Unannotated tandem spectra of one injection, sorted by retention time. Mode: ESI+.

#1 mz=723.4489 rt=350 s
131.0856  7
134.0932  8
136.1173  10
152.0629  8
199.1716  15
221.1391  9
262.0888  8
269.2525  9
280.9868  8
311.2261  8
355.1478  8
383.2008  8
459.2752  9
551.2883  10
638.8041  9
683.2803  10
717.3438  9
723.4500  100

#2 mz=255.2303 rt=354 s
83.0817  51
85.1024  59
97.1013  68
99.1116  51
99.1254  51
102.0923  53
109.1030  67
115.0742  53
125.0963  100
125.1303  54
135.1149  59
139.1108  70
153.1335  69
163.1470  60
219.2088  82
237.2152  99
238.2236  51
242.8593  55

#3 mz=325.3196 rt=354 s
109.0978  4
125.1036  6
137.1350  5
151.1499  6
153.0942  4
180.1108  6
213.8090  4
231.2481  4
247.1283  4
256.0066  4
281.2932  10
283.2897  5
296.2986  7
305.7029  5
307.1888  6
309.2513  4
309.3073  4
325.3207  100

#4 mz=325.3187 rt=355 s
85.0281  9
109.0978  8
139.1138  7
153.0844  8
157.0947  8
197.1009  9
209.1576  9
251.0815  6
273.1350  6
286.3033  7
289.1796  11
295.1359  9
296.2990  20
309.2618  7
310.3018  11
322.6709  7
323.1829  8
325.3181  100

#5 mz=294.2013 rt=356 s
75.0438  57
109.0978  57
112.0430  65
125.0525  62
127.0679  81
169.0310  6
214.0765  38
235.0453  38
248.0980  73
257.1508  41
268.9721  69
288.3047  23
294.1970  100

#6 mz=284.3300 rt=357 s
143.1095  31
152.0509  30
162.1151  34
167.0060  27
182.2248  20
185.0209  38
195.0331  28
207.8748  13
228.1123  19
237.2267  10
241.1453  44
243.2316  18
244.2340  36
261.8125  29
265.1878  29
269.2334  36
272.1803  20
284.3329  100

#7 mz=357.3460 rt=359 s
130.0507  12
139.9122  11
141.1258  12
148.0629  21
155.1079  14
163.0781  12
209.0456  11
210.0643  13
240.7729  11
263.2294  12
269.2470  44
296.2957  100
297.1999  11
297.2979  18
314.1826  13
326.1907  12
332.2048  14
355.2900  11

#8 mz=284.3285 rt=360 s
95.0884  28
111.1149  23
123.1282  23
141.1636  21
156.1470  21
161.0965  19
163.0756  21
185.1505  25
200.0366  20
222.1794  19
234.1228  22
248.2171  21
249.2203  32
257.1307  24
265.2749  25
268.2953  34
273.1614  30
284.3290  100

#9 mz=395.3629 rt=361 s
156.0825  9
164.0520  9
175.1251  10
185.1317  10
237.1256  10
265.1812  8
269.2138  8
280.2013  8
291.0999  8
296.3050  8
297.2416  8
306.2597  9
336.6823  8
373.7190  8
377.3324  8
381.1843  8
393.4076  8
395.3632  100

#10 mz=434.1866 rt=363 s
144.0814  12
241.1420  17
243.1632  16
259.1631  15
261.1730  22
279.1854  15
287.1870  49
297.2385  26
313.2061  13
331.2142  49
332.2183  15
393.1648  36
394.1731  27
411.1714  100
412.1724  24
413.1523  14
429.1886  24
432.2658  20

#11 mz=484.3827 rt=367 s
89.0634  26
95.0535  17
133.0891  29
150.1105  18
167.0930  18
177.1086  34
185.1919  21
189.0891  17
198.1460  16
230.2214  21
275.1921  17
327.1858  25
336.2441  19
368.1974  17
437.1873  20
467.3512  100
468.3680  29
484.3818  51

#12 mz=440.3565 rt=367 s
100.0757  21
133.0853  25
133.1052  20
177.1166  24
183.1030  22
235.7283  29
248.0885  22
261.2397  23
267.1526  23
273.2598  20
290.2182  21
308.2976  22
338.2191  24
389.1797  21
393.8583  21
406.1911  22
419.3489  21
423.3300  100

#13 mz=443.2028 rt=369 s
123.0796  13
125.0524  8
125.0968  9
133.0986  9
165.0997  8
191.0911  9
195.1186  13
245.1881  9
250.2221  9
272.2813  9
337.7657  12
363.3088  36
364.2499  8
364.3092  13
379.1822  10
415.2554  8
426.7779  8
443.2070  100

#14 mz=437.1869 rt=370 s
120.0789  27
127.0745  27
164.1560  37
186.1307  30
191.1104  28
223.0570  31
243.1669  32
259.1682  33
261.1721  34
286.1449  30
290.0691  31
327.1748  31
339.6828  29
341.2618  73
375.2462  34
414.2554  29
421.2219  37
437.1828  100

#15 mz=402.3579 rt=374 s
105.0297  8
120.0945  8
121.1021  8
125.0304  8
147.0770  7
163.0749  8
165.0891  12
170.8374  7
199.1430  7
226.2077  7
244.9584  7
271.1499  14
283.2620  100
284.2665  37
329.2535  8
383.2772  20
384.2761  7
402.3564  94

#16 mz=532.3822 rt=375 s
89.0561  38
95.0458  45
124.0787  39
133.0909  100
146.0913  64
165.0914  56
177.1169  41
198.0903  38
203.0933  41
233.1841  59
265.0906  41
265.1715  40
315.1843  42
335.2102  43
452.3875  52
515.3539  65
516.3643  41
530.3557  39

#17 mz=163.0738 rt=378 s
105.0112  12
105.0331  71
163.0765  100

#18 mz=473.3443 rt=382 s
89.0630  15
134.0911  11
144.0717  7
199.1099  7
209.1061  7
210.1234  7
217.1064  8
227.2007  19
232.1259  8
236.1532  12
243.1168  7
290.1679  7
309.2885  9
325.1901  7
333.1752  7
395.2488  9
425.1828  7
473.3461  100

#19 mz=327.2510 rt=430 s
107.0827  27
123.0795  22
127.1100  43
235.2065  21
237.2199  19
241.2060  19
249.0473  19
253.1391  17
267.1559  21
278.0253  17
283.2703  24
303.1878  16
304.9210  19
308.2660  19
311.3099  19
315.9216  16
324.2078  25
327.2553  100

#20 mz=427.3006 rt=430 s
80.9466  3
101.0604  3
107.8761  3
109.1049  3
149.1330  3
192.0128  3
224.1450  3
265.2569  5
279.1634  3
303.1877  3
330.2491  3
369.2660  3
369.3436  3
391.3491  3
397.9320  3
411.3033  5
425.2863  4
427.3030  100

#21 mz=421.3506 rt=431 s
89.0608  86
127.1462  27
131.0763  32
133.0888  49
151.1009  29
223.1045  28
228.2378  28
239.1457  100
239.2420  28
241.1469  28
243.1752  39
255.2345  66
256.2394  48
271.1049  29
308.2953  43
309.1672  28
311.1347  35
405.3134  29

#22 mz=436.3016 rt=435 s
111.0812  20
146.0874  20
167.0826  17
170.0636  19
215.1537  18
239.8080  19
259.1808  19
271.1441  20
273.2103  23
287.0905  18
299.1928  19
340.2875  19
366.2847  20
394.7579  17
419.2264  22
420.3994  20
421.2721  17
436.3016  100

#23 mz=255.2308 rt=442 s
81.0719  35
111.0816  51
121.0985  33
125.0939  49
129.9796  35
143.1058  43
149.1339  57
153.1247  55
171.1359  36
190.0022  42
190.0332  51
191.9910  45
219.2128  64
220.2188  50
233.1445  37
237.2240  100
239.2374  44
255.2279  64

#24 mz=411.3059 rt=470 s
82.0286  23
153.0842  25
161.1327  22
179.0609  23
214.2512  28
215.2441  23
222.1821  23
228.2666  59
242.2788  27
248.1509  23
251.1851  24
267.1621  22
276.9623  26
318.0876  20
343.8759  24
345.1008  22
366.4026  22
411.3062  100

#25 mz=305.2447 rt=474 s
207.1215  5
249.1387  18
255.8668  2
275.1132  16
287.2022  3
301.1703  11
305.2407  100

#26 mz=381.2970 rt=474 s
170.9995  42
175.0171  26
181.0512  35
185.0092  28
187.0116  26
189.0052  34
217.0372  36
339.1562  36
339.1927  43
340.1854  29
341.1855  35
357.1956  80
358.2032  61
359.1843  73
360.2067  34
379.2649  51
379.3279  28
381.2915  100

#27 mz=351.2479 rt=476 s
103.0667  28
111.0603  25
155.0285  29
167.1110  26
175.1090  32
227.2030  21
230.1429  22
263.2226  26
277.8100  25
291.1841  25
316.3000  19
331.3010  62
333.2870  28
334.3149  24
349.2197  22
349.2610  19
349.3312  21
351.2480  100

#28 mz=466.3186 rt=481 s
87.0415  10
115.1105  11
129.0565  7
148.0427  10
158.1529  10
173.1503  18
185.1350  16
186.1281  8
215.1190  11
216.1319  7
231.1997  7
243.1776  8
252.1757  8
403.3449  7
417.7873  7
426.3266  8
443.3338  9
466.3129  100

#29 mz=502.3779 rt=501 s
99.0794  9
101.0953  11
115.0750  5
115.1120  67
117.0911  100
118.0920  8
135.0963  6
166.1258  5
173.1516  39
174.1469  6
175.1316  61
176.1348  11
233.1746  21
251.1864  5
291.2159  10
311.2911  11
499.3983  24
500.3914  11

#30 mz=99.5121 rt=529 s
99.0522  100

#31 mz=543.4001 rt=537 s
109.1083  9
123.0423  10
124.0964  10
139.0718  9
167.1010  9
173.1540  13
196.1144  11
214.1531  9
229.1522  12
261.1020  9
273.1789  9
285.0201  9
347.0209  10
461.1564  10
477.5078  9
541.4124  26
541.4620  13
543.4025  100

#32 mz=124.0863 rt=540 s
88.0177  8
124.0872  100

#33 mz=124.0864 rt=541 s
79.0954  7
124.0854  100

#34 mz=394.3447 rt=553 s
96.9055  9
118.0855  7
147.1202  9
171.9850  8
180.9120  13
187.1493  8
210.1276  7
214.1637  6
249.1135  7
319.0922  7
323.2717  8
331.1712  8
337.1562  7
373.1116  7
382.9090  8
390.9405  7
392.3450  9
394.3466  100

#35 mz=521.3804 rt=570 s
127.1159  7
141.1658  7
149.0481  7
157.1022  8
169.1111  8
213.0480  8
216.9283  9
218.9494  8
230.1007  11
282.0540  9
298.3459  12
317.1810  7
349.0044  8
349.2428  17
355.2879  12
356.2760  8
518.7508  8
521.3804  100

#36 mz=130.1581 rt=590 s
111.0183  3
130.1584  100

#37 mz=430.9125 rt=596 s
87.9807  8
90.9762  28
158.8864  7
158.9632  34
158.9942  8
167.0599  8
182.0879  8
182.8586  8
202.9885  8
226.9520  100
227.9614  9
250.8865  8
294.9351  12
320.8599  9
362.9272  10
364.9476  8
429.3185  13
429.3551  9

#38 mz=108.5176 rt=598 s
86.0042  44
87.0044  63
89.0045  29
90.0115  21
96.0074  44
97.0053  29
98.0151  100
98.9691  7
99.0087  23
99.9445  18
100.0121  8
100.0280  22

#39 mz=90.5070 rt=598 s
75.0162  5
77.9962  6
78.9448  6
79.0183  51
85.0061  8
87.0034  29
87.0211  5
88.0223  100
89.0025  6

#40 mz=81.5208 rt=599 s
79.0174  100
79.5153  23

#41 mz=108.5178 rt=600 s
80.0105  41
81.8686  12
86.0086  42
87.0040  62
88.0123  33
89.0091  27
89.9380  29
96.0109  35
97.0269  37
98.0126  100
99.0147  69
99.1294  29
100.9467  15
106.0117  31

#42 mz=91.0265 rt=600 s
78.9754  5
79.0189  45
80.0371  6
84.9420  4
87.8911  5
87.9247  4
88.0230  100
88.1149  4
89.0054  5
89.0256  8

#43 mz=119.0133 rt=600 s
87.0007  77
97.0113  81
98.0124  79
99.0147  71
106.9697  59
108.9629  55
108.9816  27
111.0709  77
111.9652  74
112.9827  61
113.9635  61
114.9784  62
116.0295  79
119.0166  100

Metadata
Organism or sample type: Homo sapiens
MS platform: maXis
Preparation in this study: Moist swabs (50% ethanol) extracted in ethanol-water 1:1; reverse phase C18 LC, positive electrospray on a maXis Impact HD QTOF; amitriptyline as internal standard.
Sample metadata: extract: ethanol-water (1:1); method: C18 reverse phase, ESI positive, maXis Impact HD; material: skin swab, ring finger; clinical group: healthy
Title: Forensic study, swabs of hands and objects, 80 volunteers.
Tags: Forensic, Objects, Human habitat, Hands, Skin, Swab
